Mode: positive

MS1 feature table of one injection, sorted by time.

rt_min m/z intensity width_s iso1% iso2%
15.31 411.360 4.9e1 4 - -
15.31 591.559 4.6e1 5 - -
15.32 186.981 1.1e2 25 - -
15.32 658.517 9.3e1 3 - -
15.32 498.504 7.3e1 4 - -
15.32 497.479 6.3e1 3 - -
15.32 579.560 5.3e1 7 - -
15.33 510.503 1.2e2 5 - -
15.33 546.500 9.1e1 22 - -
15.33 286.909 5.4e1 5 - -
15.33 101.509 5.4e1 48 - -
15.33 650.653 5.0e1 8 - -
15.33 554.177 3.7e1 5 - -
15.33 313.247 3.6e1 4 - -
15.34 584.485 9.1e1 18 - -
15.34 493.454 7.7e1 14 - -
15.34 551.519 6.9e1 4 - -
15.34 561.523 5.9e1 8 - -
15.34 469.445 5.8e1 4 - -
15.34 648.632 5.6e1 6 - -
15.34 425.376 5.0e1 3 - -
15.34 559.497 4.3e1 5 - -
15.34 336.292 4.1e1 4 - -
15.35 512.418 8.8e1 4 - -
15.35 371.099 8.3e1 7 - -
15.35 535.508 6.4e1 5 - -
15.35 630.587 5.5e1 3 - -
15.35 449.372 5.1e1 5 - -
15.35 565.556 4.8e1 4 - -
15.36 186.983 1.2e2 5 - -
15.36 509.484 9.8e1 11 - -
15.36 578.563 9.7e1 17 - -
15.36 598.509 9.3e1 11 - -
15.36 401.290 7.6e1 23 - -
15.36 476.421 6.9e1 4 - -
15.36 475.403 6.4e1 4 - -
15.36 459.345 6.0e1 7 - -
15.36 571.476 6.0e1 4 - -
15.36 567.561 5.5e1 7 - -
15.36 635.627 5.4e1 4 - -
15.36 489.421 5.4e1 4 - -
15.36 593.577 5.1e1 5 - -
15.36 790.591 5.0e1 6 - -
15.36 621.622 4.1e1 5 - -
15.36 511.396 3.9e1 4 - -
15.36 568.201 3.9e1 7 - -
15.36 372.107 3.5e1 6 - -
15.36 486.386 3.5e1 6 - -
15.36 468.446 1.1e2 4 - -
15.36 538.529 9.7e1 11 - -
15.36 503.427 6.3e1 4 - -
15.36 511.506 6.1e1 9 - -
15.36 477.413 6.0e1 3 - -
15.36 501.402 5.5e1 5 - -
15.36 451.390 5.3e1 4 - -
15.36 391.290 4.6e1 8 - -
15.36 623.632 4.0e1 5 - -
15.36 415.303 3.9e1 6 - -
15.36 474.406 3.7e1 4 - -
15.37 284.912 1.1e2 32 - -
15.37 478.442 8.3e1 4 - -
15.37 544.481 7.6e1 14 - -
15.37 142.992 6.9e1 40 - -
15.37 464.424 6.9e1 8 - -
15.37 547.503 6.1e1 15 - -
15.37 487.382 5.9e1 10 - -
15.37 409.353 5.1e1 13 - -
15.37 554.189 4.5e1 4 - -
15.37 282.278 4.4e1 8 - -
15.37 619.456 4.2e1 6 - -
15.37 663.462 4.1e1 8 - -
15.37 631.607 4.0e1 8 - -
15.37 489.340 3.9e1 4 - -
15.37 354.292 3.7e1 7 - -
15.37 117.964 3.6e1 9 - -
15.38 504.455 8.6e1 40 - -
15.38 608.611 7.6e1 6 49 -
15.38 484.491 7.1e1 20 - -
15.38 575.532 4.9e1 11 - -
15.38 760.576 3.9e1 8 - -
15.39 552.540 9.5e1 12 - -
15.39 452.406 9.0e1 9 - -
15.39 540.444 8.1e1 28 - -
15.39 529.426 7.0e1 5 - -
15.39 357.263 5.5e1 12 - -
15.39 621.609 4.1e1 7 - -
15.39 582.493 4.0e1 6 - -
15.39 460.383 3.8e1 4 - -
15.39 555.560 3.5e1 4 - -
15.40 410.351 1.0e2 24 - -
15.40 572.443 7.9e1 7 - -
15.40 646.627 6.7e1 8 54 -
15.40 380.329 5.5e1 15 - -
15.40 541.449 5.5e1 6 - -
15.40 439.382 5.4e1 7 - -
15.40 407.338 4.3e1 4 - -
15.40 751.527 3.8e1 15 - -
15.41 538.537 1.1e2 6 - -
15.41 537.513 6.8e1 16 - -
15.41 463.403 5.6e1 3 - -
15.41 644.604 4.8e1 3 - -
15.42 466.429 1.1e2 10 - -
15.42 498.498 8.2e1 18 46 -
15.42 636.638 6.5e1 5 - -
15.42 475.396 6.1e1 7 - -
15.42 462.405 5.7e1 7 - -
15.42 502.428 5.4e1 4 - -
15.42 453.406 5.2e1 4 - -
15.42 747.573 3.8e1 15 - -
15.42 633.598 3.8e1 6 - -
15.42 658.632 3.7e1 5 - -
15.42 533.364 3.7e1 3 - -
15.42 630.476 3.6e1 5 - -
15.42 113.017 1.1e2 47 - -
15.42 594.589 9.0e1 5 - -
15.42 468.460 8.8e1 6 - -
15.42 530.465 8.7e1 7 - -
15.42 535.499 8.6e1 5 - -
15.42 615.517 6.2e1 4 - -
15.42 477.419 5.4e1 4 - -
15.42 494.818 5.2e1 8 - -
15.42 435.375 4.5e1 5 - -
15.42 619.441 4.2e1 5 - -
15.42 568.466 3.8e1 6 - -
15.42 428.419 3.5e1 7 - -
15.42 217.109 3.3e1 4 - -
15.43 532.484 1.2e2 14 - -
15.43 452.410 1.0e2 20 - -
15.43 571.475 7.3e1 4 - -
15.43 561.505 6.9e1 7 - -
15.43 476.410 5.9e1 8 - -
15.43 426.406 5.3e1 4 - -
15.43 494.807 5.3e1 5 - -
15.43 437.367 5.0e1 7 - -
15.43 442.434 4.5e1 12 - -
15.43 603.565 4.4e1 6 - -
15.43 397.338 4.4e1 5 - -
15.44 606.595 9.3e1 28 - -
15.44 616.563 7.3e1 6 - -
15.44 450.394 6.3e1 4 - -
15.44 554.460 6.2e1 8 - -
15.44 703.540 5.2e1 12 - -
15.44 589.543 5.0e1 13 - -
15.44 553.553 4.6e1 7 - -
15.44 503.436 4.4e1 4 - -
15.44 645.597 3.9e1 5 - -
15.45 529.437 7.5e1 3 - -
15.45 551.535 6.7e1 7 - -
15.45 302.906 3.4e1 8 - -
15.46 140.998 1.2e2 6 - -
15.46 628.538 7.9e1 5 - -
15.46 586.529 6.9e1 6 - -
15.46 245.882 6.8e1 45 - -
15.46 648.633 6.4e1 5 - -
15.46 662.656 5.3e1 6 - -
15.46 688.660 3.5e1 3 - -
15.46 617.591 3.4e1 6 - -
15.47 498.402 9.4e1 25 - -
15.47 607.578 7.2e1 7 - -
15.47 582.597 6.4e1 14 - -
15.47 600.555 5.7e1 4 - -
15.47 411.360 5.4e1 8 - -
15.47 617.580 5.0e1 11 - -
15.47 486.403 3.6e1 6 - -
15.47 470.467 8.1e1 24 - -
15.47 491.432 6.1e1 10 - -
15.47 391.299 5.8e1 5 - -
15.47 501.412 5.5e1 3 - -
15.47 659.529 5.1e1 6 - -
15.47 612.545 5.0e1 4 - -
15.47 513.522 4.0e1 5 - -
15.47 415.308 3.9e1 5 - -
15.47 393.317 3.6e1 16 - -
15.47 313.242 3.6e1 2 - -
15.48 542.440 1.0e2 16 - -
15.48 519.469 8.3e1 13 - -
15.48 571.480 7.7e1 4 - -
15.48 622.623 7.6e1 21 - -
15.48 646.625 7.1e1 5 - -
15.48 459.349 5.8e1 8 - -
15.48 462.398 4.9e1 8 - -
15.48 555.452 4.6e1 9 - -
15.48 678.266 3.7e1 7 - -
15.48 407.342 3.6e1 3 - -
15.48 672.650 3.4e1 10 - -
15.49 526.434 1.3e2 99 - -
15.49 335.283 7.8e1 4 - -
15.49 610.623 7.6e1 7 - -
15.49 435.362 6.1e1 6 - -
15.49 545.491 5.5e1 5 - -
15.49 286.907 4.7e1 18 - -
15.49 394.339 3.6e1 6 - -
15.49 427.381 3.5e1 6 - -
15.50 410.349 9.5e1 6 - -
15.50 271.276 9.1e1 8 - -
15.50 401.285 8.1e1 10 - -
15.50 616.474 5.4e1 6 - -
15.50 351.272 3.7e1 12 - -
15.51 552.550 1.2e2 19 - -
15.51 518.471 9.8e1 12 - -
15.51 423.355 6.9e1 3 - -
15.51 484.491 6.7e1 3 - -
15.51 596.603 6.6e1 3 - -
15.51 638.656 4.9e1 5 - -
15.51 448.385 4.3e1 5 - -
15.51 678.676 3.8e1 3 - -
15.51 790.585 3.7e1 5 - -
15.51 541.568 3.4e1 6 - -
15.52 424.366 9.2e1 8 - -
15.52 490.441 7.2e1 5 - -
15.52 422.372 6.8e1 3 - -
15.52 746.571 6.8e1 5 - -
15.52 449.372 6.1e1 3 - -
15.52 461.382 5.6e1 10 - -
15.52 663.649 4.1e1 3 - -
15.52 499.495 3.7e1 4 - -
15.53 186.982 1.0e2 36 - -
15.53 504.455 9.2e1 13 - -
15.53 594.593 8.9e1 4 - -
15.53 551.525 8.7e1 14 - -
15.53 526.539 8.0e1 8 - -
15.53 481.446 7.9e1 3 - -
15.53 502.421 6.7e1 4 - -
15.53 554.448 5.7e1 3 - -
15.53 621.607 5.2e1 10 - -
15.53 394.351 4.7e1 7 - -
15.53 700.545 4.6e1 3 - -
15.53 760.596 3.4e1 4 - -
15.53 580.574 9.5e1 3 - -
15.53 634.627 8.8e1 16 38 -
15.53 366.321 8.5e1 19 - -
15.53 563.532 8.3e1 7 - -
15.53 616.466 6.7e1 6 - -
15.53 371.285 3.4e1 7 - -
15.54 526.529 1.2e2 8 - -
15.54 465.405 7.4e1 10 - -
15.54 575.535 7.2e1 5 - -
15.54 630.597 6.0e1 9 - -
15.54 605.579 5.9e1 8 - -
15.54 447.363 5.8e1 11 - -
15.54 660.640 5.5e1 13 - -
15.54 453.785 5.3e1 11 - -
15.54 663.476 4.5e1 5 - -
15.54 541.443 3.9e1 5 - -
15.55 542.451 1.0e2 5 - -
15.55 530.461 8.9e1 6 - -
15.55 443.336 6.7e1 8 - -
15.55 489.414 6.1e1 12 - -
15.55 595.611 5.1e1 4 - -
15.55 149.023 3.9e1 6 - -
15.55 485.500 3.3e1 4 - -
15.56 487.382 7.8e1 8 - -
15.56 575.528 7.5e1 5 - -
15.56 603.566 6.1e1 6 - -
15.56 503.429 5.8e1 7 - -
15.56 433.354 5.2e1 6 - -
15.56 457.352 4.7e1 10 - -
15.56 684.611 4.6e1 4 - -
15.56 368.309 4.4e1 3 - -
15.56 790.599 4.4e1 4 - -
15.56 282.273 3.7e1 4 - -
15.57 452.404 1.1e2 22 - -
15.57 498.401 9.6e1 4 - -
15.57 571.472 9.4e1 11 - -
15.57 535.494 9.4e1 7 - -
15.57 525.512 9.0e1 10 - -
15.57 423.350 7.8e1 5 - -
15.57 557.464 7.5e1 7 - -
15.57 585.502 7.3e1 10 - -
15.57 421.346 6.6e1 3 - -
15.57 437.383 6.4e1 5 - -
15.57 502.429 5.5e1 4 - -
15.57 629.563 4.7e1 4 - -
15.57 439.395 4.6e1 5 - -
15.57 707.492 4.3e1 5 - -
15.57 660.491 4.0e1 6 - -
15.58 484.484 8.2e1 3 - -
15.58 561.518 7.4e1 19 - -
15.58 483.461 7.2e1 4 - -
15.58 462.406 5.2e1 7 - -
15.58 623.623 4.9e1 11 - -
15.58 625.528 4.4e1 4 - -
15.58 682.626 4.3e1 3 - -
15.58 455.436 3.5e1 4 - -
15.58 530.472 9.3e1 4 - -
15.58 513.418 5.3e1 7 - -
15.58 595.599 5.3e1 5 - -
15.58 399.302 5.2e1 3 - -
15.58 664.676 4.5e1 5 - -
15.58 514.429 4.2e1 7 - -
15.59 540.552 8.3e1 7 - -
15.59 527.431 7.6e1 11 - -
15.59 491.437 6.4e1 4 - -
15.59 600.554 6.0e1 4 - -
15.59 676.669 5.8e1 5 - -
15.59 662.659 5.4e1 6 - -
15.59 448.377 5.3e1 6 - -
15.59 626.564 4.8e1 4 - -
15.59 500.518 4.4e1 6 - -
15.60 590.561 1.1e2 25 - -
15.60 636.631 9.3e1 8 - -
15.60 551.531 9.0e1 6 - -
15.60 565.549 8.5e1 4 - -
15.60 396.340 8.1e1 9 - -
15.60 484.492 7.8e1 4 - -
15.60 596.613 7.5e1 9 - -
15.60 501.411 5.3e1 6 - -
15.60 474.404 4.9e1 4 - -
15.60 363.289 4.3e1 5 - -
15.60 666.687 4.1e1 9 - -
15.61 466.424 1.1e2 13 - -
15.61 438.389 9.5e1 6 - -
15.61 608.613 8.5e1 5 - -
15.61 493.446 8.1e1 15 - -
15.61 601.523 7.3e1 3 - -
15.61 545.480 6.1e1 5 - -
15.61 449.378 6.1e1 6 - -
15.61 394.339 5.3e1 3 - -
15.61 638.564 4.1e1 7 - -
15.61 645.524 3.8e1 4 - -
15.62 504.448 9.7e1 16 - -
15.62 577.546 7.3e1 6 - -
15.62 531.462 7.3e1 4 - -
15.62 591.557 6.7e1 8 - -
15.62 617.473 4.4e1 4 - -
15.62 409.353 4.3e1 5 - -
15.62 420.351 3.7e1 6 - -
15.63 480.448 1.1e2 8 - -
15.63 537.519 9.0e1 9 - -
15.63 443.342 7.7e1 7 - -
15.63 662.649 6.1e1 11 64 -
15.63 436.375 5.8e1 8 - -
15.63 619.448 5.3e1 5 - -
15.63 273.169 4.6e1 22 - -
15.63 747.573 4.1e1 9 - -
15.63 751.528 3.8e1 6 - -
15.63 102.087 3.7e1 7 - -
15.64 582.595 7.4e1 8 - -
15.64 439.392 5.4e1 5 - -
15.64 647.620 5.1e1 5 - -
15.64 336.301 4.2e1 13 - -
15.64 465.410 7.7e1 5 - -
15.64 646.621 7.3e1 5 - -
15.64 644.613 7.0e1 10 - -
15.64 605.568 6.7e1 7 - -
15.64 463.396 6.1e1 10 - -
15.64 515.423 6.0e1 10 - -
15.64 407.335 5.6e1 10 - -
15.64 658.633 4.9e1 5 - -
15.64 635.625 4.7e1 4 - -
15.65 492.450 1.0e2 39 - -
15.65 481.449 9.3e1 11 - -
15.65 529.435 8.9e1 8 - -
15.65 579.556 8.0e1 12 - -
15.65 519.472 7.3e1 12 - -
15.65 589.543 7.3e1 11 - -
15.65 435.368 6.4e1 12 - -
15.65 437.370 5.7e1 6 - -
15.65 425.368 5.5e1 4 - -
15.65 499.511 4.0e1 12 - -
15.65 412.376 3.9e1 5 - -
15.65 371.280 3.6e1 5 - -
15.66 566.561 1.3e2 21 - -
15.66 544.486 8.3e1 4 - -
15.66 587.522 7.0e1 4 - -
15.66 746.569 6.3e1 5 - -
15.66 461.381 5.6e1 4 - -
15.66 654.586 4.8e1 6 - -
15.66 678.260 4.7e1 9 - -
15.66 141.961 3.9e1 5 - -
15.66 653.585 3.5e1 4 - -
15.66 369.322 3.4e1 6 - -
15.67 586.508 1.2e2 3 - -
15.67 580.581 1.2e2 21 - -
15.67 526.537 1.1e2 3 - -
15.67 518.466 1.0e2 19 - -
15.67 558.494 8.7e1 5 - -
15.67 575.527 8.3e1 5 - -
15.67 495.468 7.7e1 5 - -
15.67 411.359 5.4e1 7 - -
15.67 637.647 4.8e1 5 - -
15.67 676.679 4.7e1 4 - -
15.67 474.392 4.2e1 4 - -
15.67 363.281 4.1e1 3 - -
15.67 513.529 3.9e1 7 - -
15.68 525.517 1.0e2 18 - -
15.68 507.465 9.6e1 17 - -
15.68 634.624 9.5e1 5 - -
15.68 453.407 6.3e1 5 - -
15.68 664.653 6.0e1 4 - -
15.68 569.577 5.3e1 3 - -
15.68 500.418 4.7e1 4 - -
15.68 707.504 3.6e1 3 - -
15.68 365.294 3.5e1 6 - -
15.69 556.455 1.2e2 12 - -
15.69 557.467 6.6e1 5 - -
15.69 502.431 5.5e1 11 - -
15.69 541.559 4.6e1 16 - -
15.69 513.516 4.1e1 4 - -
15.69 529.425 9.9e1 6 - -
